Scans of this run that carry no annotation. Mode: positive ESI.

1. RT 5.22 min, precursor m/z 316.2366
(314.212 64) (298.215 9) (214.093 4) (201.073 4) (200.106 4) (189.078 9) (188.073 23) (186.094 25)
(185.084 5) (184.074 4) (176.069 27) (175.064 57) (174.058 11) (173.081 5) (172.078 26) (162.057 19)
(160.074 5) (159.069 100) (158.064 10) (147.066 8) (146.063 7) (145.045 4)

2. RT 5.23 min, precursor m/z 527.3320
(516.525 7) (434.113 5) (411.188 8) (397.237 5) (391.419 5) (383.257 6) (382.265 21) (381.261 100)
(360.915 6) (359.196 9) (358.192 8) (357.191 73) (355.150 7) (352.273 5) (330.153 5) (315.186 5)
(242.110 5) (212.139 16) (211.130 94) (202.095 5) (187.059 5) (169.048 17)

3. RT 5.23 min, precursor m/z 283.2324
(268.179 12) (236.120 13) (235.738 24) (227.090 10) (217.116 11) (200.075 25) (196.070 13) (187.063 9)
(186.056 100) (175.055 28) (174.039 11) (172.078 9) (165.092 13) (159.087 18) (158.068 10) (151.024 11)
(150.023 13) (146.056 12) (129.069 12) (121.044 14) (120.092 12) (114.965 13)

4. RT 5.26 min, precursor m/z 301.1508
(299.192 63) (298.223 53) (284.042 58) (272.201 42) (271.193 37) (256.145 45) (214.095 58) (202.086 50)
(200.079 35) (188.067 53) (186.058 58) (184.079 100) (175.060 73) (172.080 82) (165.986 34) (161.071 48)
(160.077 35) (159.063 84)

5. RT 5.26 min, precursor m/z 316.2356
(314.211 100) (300.163 4) (296.333 4) (254.160 5) (245.108 7) (230.115 7) (228.106 4) (223.845 6)
(203.093 6) (189.079 16) (188.073 12) (176.068 22) (175.063 49) (174.058 10) (173.081 9) (170.100 7)
(163.054 4) (162.054 9) (159.069 15) (158.060 6) (147.064 7) (146.058 16)

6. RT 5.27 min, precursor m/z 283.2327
(257.115 16) (247.137 35) (240.133 12) (239.146 12) (235.141 10) (229.111 21) (227.095 16) (214.083 26)
(212.111 10) (202.095 10) (200.070 10) (188.071 14) (186.054 100) (184.080 10) (175.057 21) (174.047 12)
(167.071 10) (159.063 12) (154.126 17) (150.023 9) (147.071 10) (114.978 13)

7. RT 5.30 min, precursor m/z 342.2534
(324.236 28) (245.143 11) (244.131 13) (232.083 13) (230.122 17) (216.065 12) (214.118 14) (212.107 13)
(202.087 15) (200.112 14) (198.097 12) (188.066 25) (186.090 43) (184.078 13) (183.075 11) (175.063 15)
(174.056 15) (173.081 21) (172.077 43) (159.069 100) (158.063 27) (153.131 15)

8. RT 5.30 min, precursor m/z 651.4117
(649.431 9) (359.259 11) (333.975 11) (302.144 9) (276.160 10) (263.171 7) (239.094 15) (195.063 9)
(189.151 25) (183.058 7) (173.140 10) (172.144 12) (171.135 66) (157.052 9) (153.130 100) (147.066 11)
(135.119 30) (127.035 10) (111.042 10) (95.085 7) (93.069 19) (86.038 7)

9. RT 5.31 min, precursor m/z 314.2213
(312.208 27) (263.101 32) (245.107 60) (231.045 14) (227.094 26) (223.169 13) (221.070 22) (214.084 13)
(210.093 23) (207.032 15) (202.087 15) (200.077 16) (197.125 13) (189.074 21) (188.072 61) (186.069 16)
(184.077 22) (176.067 21) (175.062 100) (159.068 18) (146.060 55) (87.044 16)

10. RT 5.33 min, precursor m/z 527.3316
(439.256 2) (385.208 2) (383.167 3) (382.264 14) (381.261 100) (359.191 3) (358.195 8) (357.189 79)
(326.309 2) (305.125 3) (263.116 4) (229.137 6) (227.096 2) (212.137 10) (211.132 61) (209.039 3)
(189.153 2) (187.059 7) (169.051 7) (161.136 2) (161.015 3) (133.009 3)

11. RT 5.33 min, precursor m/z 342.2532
(325.237 21) (324.233 25) (254.153 13) (244.132 21) (228.142 11) (212.106 11) (201.112 10) (200.107 55)
(199.092 13) (198.089 14) (186.092 26) (185.090 9) (184.076 16) (176.075 15) (175.068 16) (173.086 18)
(172.076 75) (162.058 34) (160.068 10) (159.070 100) (158.058 29) (146.061 13)

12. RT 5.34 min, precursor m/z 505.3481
(405.210 3) (388.086 4) (261.190 3) (189.154 3) (172.142 7) (171.140 35) (155.133 3) (154.131 6)
(153.129 100) (143.110 3) (136.124 7) (135.119 36) (112.126 3) (111.114 8) (109.103 6) (107.089 3)
(97.067 12) (95.082 4) (93.067 6) (83.086 3) (73.032 3) (69.073 6)

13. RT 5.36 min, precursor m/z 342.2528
(324.230 28) (258.146 6) (254.147 7) (244.134 14) (214.124 9) (212.100 5) (200.109 14) (198.091 14)
(189.074 9) (188.074 17) (186.089 16) (184.073 13) (176.074 19) (175.064 16) (173.079 9) (172.078 38)
(162.056 13) (160.069 15) (159.069 100) (158.060 13) (146.059 5) (144.046 6)

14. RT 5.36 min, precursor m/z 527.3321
(525.267 10) (399.200 16) (383.177 10) (382.263 22) (381.259 100) (358.183 9) (357.197 46) (298.168 13)
(294.186 9) (289.211 8) (286.173 10) (270.180 11) (242.152 13) (223.111 15) (211.129 39) (210.098 12)
(187.059 12) (171.141 11) (169.038 11) (163.116 13) (119.081 14) (96.088 9)

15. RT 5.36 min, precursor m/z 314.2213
(312.229 26) (227.099 8) (217.031 8) (213.078 9) (202.094 17) (198.089 11) (189.078 11) (188.073 52)
(187.057 8) (186.059 30) (185.089 19) (176.066 12) (175.064 100) (174.057 14) (172.083 9) (170.096 26)
(160.062 12) (159.067 12) (158.061 12) (147.066 21) (146.058 31) (129.025 7)

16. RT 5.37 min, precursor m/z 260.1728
(258.200 9) (189.082 8) (188.076 21) (186.079 5) (184.076 10) (176.071 15) (175.065 100) (164.070 7)
(162.051 6) (160.037 5) (159.071 17) (148.062 7) (147.067 14) (146.063 7)

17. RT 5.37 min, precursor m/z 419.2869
(380.176 36) (377.220 47) (367.178 48) (338.239 43) (333.986 38) (333.136 40) (332.961 36) (332.008 34)
(320.998 53) (319.048 48) (309.029 45) (308.033 36) (307.127 41) (302.143 50) (289.021 100) (287.015 67)
(280.082 59) (276.233 45) (250.969 98) (233.025 57) (203.093 52) (158.036 33)

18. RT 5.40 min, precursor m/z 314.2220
(312.224 10) (260.058 5) (245.109 6) (227.099 5) (214.098 10) (204.121 5) (201.082 5) (190.083 6)
(188.072 27) (186.057 24) (185.088 6) (184.079 8) (183.066 4) (176.069 12) (175.826 5) (175.064 100)
(172.077 6) (161.082 6) (159.069 7) (147.066 16) (146.138 7) (146.062 23)

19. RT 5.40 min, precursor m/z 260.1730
(258.156 16) (203.084 20) (198.092 15) (188.074 14) (186.097 20) (176.071 27) (175.064 100) (159.072 21)
(158.057 26) (147.056 17) (146.058 58) (133.053 15)

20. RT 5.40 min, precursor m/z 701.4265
(663.409 10) (588.306 6) (556.358 13) (555.352 38) (532.267 7) (531.273 7) (505.244 6) (503.248 11)
(411.294 12) (410.301 23) (409.293 69) (391.672 6) (374.235 7) (345.049 6) (333.114 11) (315.107 100)
(239.162 10) (212.139 7) (211.134 8) (187.046 6) (185.012 7) (170.051 11)

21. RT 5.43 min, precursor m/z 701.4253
(556.355 12) (555.355 27) (504.254 8) (503.243 34) (485.233 6) (410.293 25) (409.297 77) (357.181 6)
(342.179 7) (336.146 6) (333.113 7) (316.115 15) (315.106 100) (263.035 7) (245.028 6) (212.186 6)
(211.130 28) (189.022 6) (170.060 6) (169.046 10) (130.063 6) (85.024 7)

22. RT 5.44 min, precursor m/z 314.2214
(312.199 15) (286.121 5) (272.161 5) (231.958 7) (228.139 6) (212.075 6) (202.087 5) (198.075 6)
(190.081 8) (189.072 12) (188.073 37) (187.059 9) (186.056 46) (176.063 13) (175.065 100) (174.056 11)
(159.064 6) (147.070 12) (146.059 26) (132.054 5) (119.054 5) (109.097 5)

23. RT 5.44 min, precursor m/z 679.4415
(293.131 15) (275.111 12) (239.094 11) (217.185 8) (200.174 10) (199.171 100) (189.153 12) (183.064 7)
(182.166 11) (181.160 73) (171.139 49) (171.069 12) (163.151 44) (159.064 9) (153.128 56) (153.063 8)
(135.120 23) (129.063 10) (125.095 9) (121.100 8) (97.065 8) (85.030 9)

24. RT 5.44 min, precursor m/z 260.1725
(258.150 11) (227.052 14) (190.057 13) (188.072 36) (186.061 15) (176.063 25) (175.064 100) (172.077 11)
(159.072 17) (158.061 13) (147.070 44) (144.050 14) (135.075 14)

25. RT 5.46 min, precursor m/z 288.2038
(286.328 5) (286.183 64) (265.181 5) (242.131 5) (201.076 8) (189.080 12) (188.073 23) (187.059 9)
(186.056 68) (178.107 8) (177.062 5) (176.065 6) (175.065 100) (174.054 7) (172.077 7) (171.067 5)
(159.068 17) (156.087 7) (147.067 15) (146.062 9) (144.049 5) (130.070 5)

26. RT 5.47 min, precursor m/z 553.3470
(493.409 14) (409.285 24) (408.279 26) (407.275 94) (358.190 18) (357.190 100) (352.190 14) (321.170 15)
(315.224 15) (305.121 12) (286.181 15) (270.176 13) (260.171 14) (259.113 12) (256.126 11) (239.170 15)
(229.121 12) (211.130 68) (187.057 13) (185.081 14) (185.012 13) (169.055 15)

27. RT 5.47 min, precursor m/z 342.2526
(340.268 64) (286.174 37) (285.969 51) (275.239 30) (226.121 35) (201.082 33) (200.084 43) (198.093 54)
(189.064 31) (188.068 90) (187.099 30) (186.061 45) (185.081 28) (184.077 73) (176.068 78) (175.064 81)
(174.056 35) (172.077 100) (171.067 31) (162.055 42) (159.072 56) (156.079 28)

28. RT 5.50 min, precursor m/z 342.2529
(340.233 71) (286.249 14) (284.161 14) (283.270 19) (272.167 15) (224.122 15) (221.060 20) (214.793 14)
(202.086 15) (199.107 27) (198.090 16) (188.077 54) (186.088 19) (185.090 19) (176.071 27) (175.064 100)
(170.093 14) (162.060 14) (160.038 16) (156.940 19) (147.071 19) (146.068 18)

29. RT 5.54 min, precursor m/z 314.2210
(312.187 16) (277.189 15) (260.058 18) (255.178 11) (253.116 13) (249.136 14) (230.117 11) (201.080 15)
(200.920 12) (200.080 18) (189.078 15) (188.073 60) (186.054 100) (176.070 41) (175.065 62) (174.062 26)
(161.047 10) (159.064 13) (156.040 13) (146.063 27) (126.010 13) (119.075 10)

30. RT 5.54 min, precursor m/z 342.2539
(340.241 41) (324.233 17) (254.161 13) (242.104 12) (214.085 18) (212.075 14) (203.085 13) (200.083 26)
(198.095 23) (189.076 35) (188.076 52) (187.064 15) (186.132 12) (186.054 13) (185.096 13) (176.070 18)
(175.062 100) (174.054 33) (172.077 23) (160.046 23) (159.068 19) (144.080 15)

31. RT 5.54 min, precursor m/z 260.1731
(258.273 14) (258.191 19) (227.052 16) (188.077 55) (176.069 33) (175.062 100) (172.073 24) (162.036 15)
(159.072 27) (158.053 18) (146.061 62)

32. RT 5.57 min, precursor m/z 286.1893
(284.162 9) (280.745 8) (270.198 10) (228.100 9) (202.087 13) (200.106 9) (198.102 11) (189.078 7)
(188.071 35) (187.059 12) (186.057 82) (184.082 13) (176.070 9) (175.063 100) (174.056 30) (173.085 8)
(162.058 10) (159.072 14) (158.063 13) (146.063 17) (143.072 10) (116.034 8)

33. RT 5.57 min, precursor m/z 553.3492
(488.355 14) (449.279 10) (410.302 9) (409.298 23) (408.276 13) (407.277 88) (383.209 8) (358.198 21)
(357.195 100) (313.089 10) (309.188 8) (287.189 10) (286.183 10) (277.136 8) (270.177 8) (239.175 9)
(229.141 9) (225.053 10) (211.136 52) (200.171 13) (169.047 21) (98.977 10)

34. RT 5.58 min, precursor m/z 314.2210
(297.339 17) (296.340 11) (271.194 8) (237.180 12) (229.103 10) (226.093 9) (225.116 9) (223.134 10)
(214.094 10) (202.096 10) (198.084 8) (188.074 29) (187.055 17) (186.057 50) (181.089 13) (176.091 14)
(175.064 100) (174.059 22) (146.064 16) (140.054 13) (130.027 10) (126.017 12)

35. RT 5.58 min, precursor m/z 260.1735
(258.150 39) (209.826 20) (193.110 19) (191.078 22) (188.068 46) (176.072 18) (175.064 100) (174.056 18)
(168.087 17) (159.070 64) (147.065 24) (146.061 51) (130.078 22) (128.065 30)

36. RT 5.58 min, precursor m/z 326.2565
(324.251 23) (286.218 15) (271.131 15) (256.167 16) (254.304 17) (245.098 18) (221.099 17) (214.113 19)
(211.055 22) (199.099 19) (190.040 43) (186.089 31) (185.087 58) (184.078 100) (175.067 14) (173.787 27)
(172.071 77) (160.070 29) (159.069 61) (146.030 24) (145.054 18) (127.021 20)

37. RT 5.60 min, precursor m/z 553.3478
(449.270 4) (440.954 4) (410.302 5) (409.289 28) (408.285 21) (407.277 76) (358.186 15) (357.188 77)
(329.193 5) (305.132 5) (286.174 5) (271.133 5) (270.177 4) (243.991 4) (212.138 14) (211.131 100)
(209.087 4) (197.044 5) (187.060 7) (169.047 8) (112.992 4) (87.046 5)

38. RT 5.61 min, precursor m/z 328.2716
(326.388 10) (326.247 100) (289.136 8) (271.120 6) (254.120 6) (245.101 8) (229.991 6) (215.168 6)
(198.093 8) (186.230 7) (186.093 10) (185.087 6) (185.021 7) (184.074 15) (175.058 7) (173.085 11)
(172.059 6) (161.007 6) (159.072 57) (153.021 7) (105.080 7) (91.057 9)

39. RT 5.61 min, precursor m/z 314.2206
(314.217 100) (297.201 5) (295.238 6) (275.165 5) (266.064 6) (243.126 6) (214.084 5) (202.094 7)
(200.094 5) (188.073 14) (187.055 8) (186.057 12) (183.101 5) (176.066 11) (175.065 27) (174.064 7)
(161.055 6) (160.070 7) (150.102 5) (147.079 6) (146.058 7) (105.067 5)

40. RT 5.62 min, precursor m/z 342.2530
(340.233 100) (324.239 16) (299.105 16) (258.160 16) (247.088 15) (227.131 17) (222.009 17) (215.102 17)
(214.126 26) (213.078 15) (202.086 24) (198.099 17) (189.077 18) (188.068 62) (186.057 31) (185.076 30)
(184.077 15) (176.088 15) (175.062 46) (160.070 16) (159.071 33) (145.092 15)

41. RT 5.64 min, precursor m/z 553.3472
(523.152 13) (459.180 19) (410.297 17) (409.293 89) (408.276 14) (407.274 64) (385.219 23) (383.203 13)
(357.189 100) (317.113 14) (305.121 13) (286.182 18) (271.130 16) (239.166 21) (237.142 22) (227.090 13)
(219.131 13) (211.132 79) (188.047 12) (187.055 51) (163.141 14) (153.131 25)

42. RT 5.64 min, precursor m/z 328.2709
(326.245 100) (304.242 7) (287.167 7) (273.139 7) (253.115 9) (245.107 11) (229.140 7) (228.109 7)
(219.216 7) (191.042 9) (190.030 8) (185.084 12) (184.075 23) (175.059 11) (174.047 6) (173.081 8)
(172.080 14) (168.087 8) (159.069 36) (154.071 6) (112.992 7) (94.074 9)

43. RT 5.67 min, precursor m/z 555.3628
(553.325 21) (538.320 8) (537.350 16) (535.322 10) (437.219 8) (411.214 17) (410.288 16) (409.290 100)
(385.215 29) (383.200 15) (369.148 8) (357.191 60) (318.127 8) (301.107 10) (270.187 8) (269.224 8)
(239.162 16) (237.143 11) (229.143 12) (217.107 7) (211.128 47) (187.058 17)

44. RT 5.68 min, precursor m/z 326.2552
(324.231 14) (310.342 17) (285.075 22) (270.191 18) (215.130 17) (210.120 18) (203.021 17) (201.163 16)
(190.030 15) (189.044 20) (186.089 64) (185.083 100) (184.073 67) (180.052 17) (176.071 17) (172.080 53)
(168.087 14) (159.071 79) (147.025 14) (133.111 19) (130.070 17) (129.054 41)

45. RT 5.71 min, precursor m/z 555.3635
(553.329 10) (465.237 9) (437.222 10) (413.221 10) (411.202 23) (410.297 26) (409.292 100) (385.221 46)
(359.189 11) (358.196 10) (357.186 89) (329.250 8) (313.102 16) (307.788 9) (288.205 10) (286.189 9)
(240.163 12) (239.167 21) (212.127 9) (211.134 45) (187.063 9) (169.045 9)

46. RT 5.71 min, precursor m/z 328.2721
(326.387 7) (326.252 100) (310.342 9) (273.143 14) (255.127 13) (245.105 11) (231.132 25) (228.138 9)
(214.010 8) (186.092 13) (185.083 22) (184.077 42) (176.074 11) (175.067 12) (174.056 10) (173.083 15)
(172.076 77) (160.073 26) (159.067 52) (149.127 8) (149.026 10) (145.061 8)

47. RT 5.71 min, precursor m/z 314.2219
(312.358 12) (272.197 13) (260.058 26) (245.127 16) (228.129 12) (225.039 12) (202.091 11) (201.075 25)
(200.062 16) (198.092 12) (189.076 36) (188.073 50) (186.184 13) (186.059 29) (176.080 14) (175.065 100)
(174.060 40) (154.016 15) (146.059 13) (132.084 16) (115.047 15) (112.038 15)

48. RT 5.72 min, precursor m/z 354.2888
(352.266 33) (337.256 8) (324.346 9) (322.187 10) (315.235 10) (306.224 9) (284.193 20) (273.076 9)
(270.187 8) (268.168 14) (267.136 9) (242.156 12) (228.140 8) (185.081 16) (184.077 18) (173.082 12)
(172.078 100) (160.073 14) (159.068 24) (149.135 14)

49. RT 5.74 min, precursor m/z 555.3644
(553.343 13) (538.380 8) (537.330 6) (465.258 8) (437.218 7) (423.205 9) (413.214 11) (410.298 8)
(409.295 100) (385.217 19) (357.188 66) (331.127 6) (313.095 9) (286.045 6) (285.172 6) (270.190 11)
(242.143 6) (240.143 6) (239.161 16) (211.130 66) (187.057 17) (169.055 6)

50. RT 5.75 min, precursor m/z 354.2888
(352.257 13) (326.273 8) (324.319 14) (313.235 11) (295.237 12) (284.199 14) (253.125 11) (215.139 9)
(198.092 9) (188.067 8) (186.092 9) (185.099 8) (184.094 8) (173.075 20) (172.078 100) (169.022 11)
(160.075 25) (159.067 45)

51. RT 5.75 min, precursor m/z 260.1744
(258.185 45) (244.152 15) (189.078 27) (188.076 26) (186.062 26) (176.063 17) (175.061 100) (168.178 16)
(161.096 29) (160.078 24) (159.063 27) (147.071 19) (146.059 47) (118.068 15)

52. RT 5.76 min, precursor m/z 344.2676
(342.246 90) (327.287 35) (311.286 20) (257.130 11) (228.148 15) (217.079 20) (189.065 21) (188.067 15)
(175.066 17) (163.051 27) (162.055 23) (160.074 13) (159.069 100) (156.071 15) (102.089 25)

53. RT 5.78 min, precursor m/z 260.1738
(258.156 11) (244.170 23) (225.106 12) (214.103 15) (189.083 20) (188.078 48) (176.842 11) (176.063 26)
(175.062 100) (174.052 16) (173.997 16) (172.077 14) (162.060 35) (160.070 12) (146.061 18) (145.099 14)
(128.057 12)

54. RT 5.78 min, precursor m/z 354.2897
(352.275 15) (325.330 9) (315.224 11) (314.251 11) (191.139 16) (186.090 40) (173.088 16) (172.078 100)
(160.074 10) (159.074 47)

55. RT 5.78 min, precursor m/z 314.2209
(312.364 33) (312.194 25) (297.344 19) (296.336 28) (230.087 14) (213.125 14) (202.081 26) (201.077 14)
(200.071 19) (198.057 14) (189.074 22) (188.075 32) (186.058 23) (175.061 100) (174.056 17) (172.102 14)
(160.070 14) (147.064 20) (146.061 25) (132.047 13) (109.103 16) (108.996 17)

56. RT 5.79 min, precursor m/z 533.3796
(268.095 8) (259.051 9) (249.156 8) (199.169 58) (181.161 100) (175.058 11) (172.142 12) (171.140 79)
(163.148 92) (154.137 12) (153.129 92) (143.102 9) (135.118 33) (125.102 7) (121.100 15) (111.088 37)
(109.103 17) (107.088 23) (95.085 8) (83.084 25) (81.069 7) (71.052 8)

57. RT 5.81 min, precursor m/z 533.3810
(200.179 5) (199.170 47) (182.166 3) (181.159 100) (172.144 5) (171.139 30) (164.147 7) (163.150 66)
(162.084 3) (154.131 12) (153.128 63) (146.107 4) (135.119 39) (123.128 3) (121.105 3) (111.117 10)
(109.102 5) (107.085 4) (97.064 3) (95.067 3) (93.071 4) (83.085 13)

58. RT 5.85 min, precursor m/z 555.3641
(537.351 5) (411.295 5) (410.297 30) (409.294 95) (386.223 8) (385.224 29) (376.161 4) (359.199 9)
(358.194 8) (357.189 100) (340.322 8) (302.188 4) (286.175 5) (285.118 4) (270.184 7) (239.161 25)
(229.150 6) (212.136 17) (211.131 71) (187.064 10) (169.048 11) (123.121 4)

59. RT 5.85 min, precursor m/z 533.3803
(200.174 6) (199.170 61) (182.164 11) (181.160 73) (172.143 9) (171.141 38) (164.152 7) (163.149 71)
(160.070 3) (154.132 9) (153.129 100) (135.117 15) (125.098 9) (121.100 5) (111.087 5) (109.105 6)
(107.088 13) (97.071 19) (96.088 4) (95.088 6) (83.087 8) (73.048 3)

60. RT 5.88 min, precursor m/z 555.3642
(553.344 20) (423.212 18) (410.297 19) (409.289 100) (385.210 50) (382.155 18) (368.327 28) (357.185 77)
(354.333 19) (341.117 20) (294.219 19) (288.193 20) (286.181 34) (270.178 34) (268.178 19) (261.168 17)
(245.167 22) (239.161 42) (239.088 36) (212.130 19) (211.136 84) (121.128 23)

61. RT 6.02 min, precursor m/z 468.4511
(468.449 51) (413.333 8) (409.055 8) (370.355 10) (369.356 25) (368.755 5) (368.351 100) (358.269 13)
(329.335 5) (328.320 19) (312.306 7) (311.301 75) (237.101 8) (225.145 9) (184.174 11) (102.093 14)

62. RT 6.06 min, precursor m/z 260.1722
(200.107 30) (199.108 35) (189.083 27) (188.075 100) (176.077 29) (175.066 69) (174.056 23) (165.207 52)
(162.060 35) (160.062 33) (159.064 67) (154.190 48) (147.068 32) (146.053 25) (135.075 29) (130.070 35)
(104.050 36)

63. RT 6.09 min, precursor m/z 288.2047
(286.181 100) (269.088 7) (230.126 7) (221.117 8) (212.085 7) (202.090 13) (200.073 16) (189.077 8)
(188.072 39) (187.061 28) (186.057 67) (185.090 11) (183.112 8) (176.072 15) (175.063 87) (172.073 18)
(162.052 6) (159.070 48) (148.078 9) (147.068 21) (146.068 6) (130.067 7)

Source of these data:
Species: Pseudomonas aeruginosa
Acquired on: microTOF LC
Strain: PA14
Extract: ethyl acetate/methanol
Genotype: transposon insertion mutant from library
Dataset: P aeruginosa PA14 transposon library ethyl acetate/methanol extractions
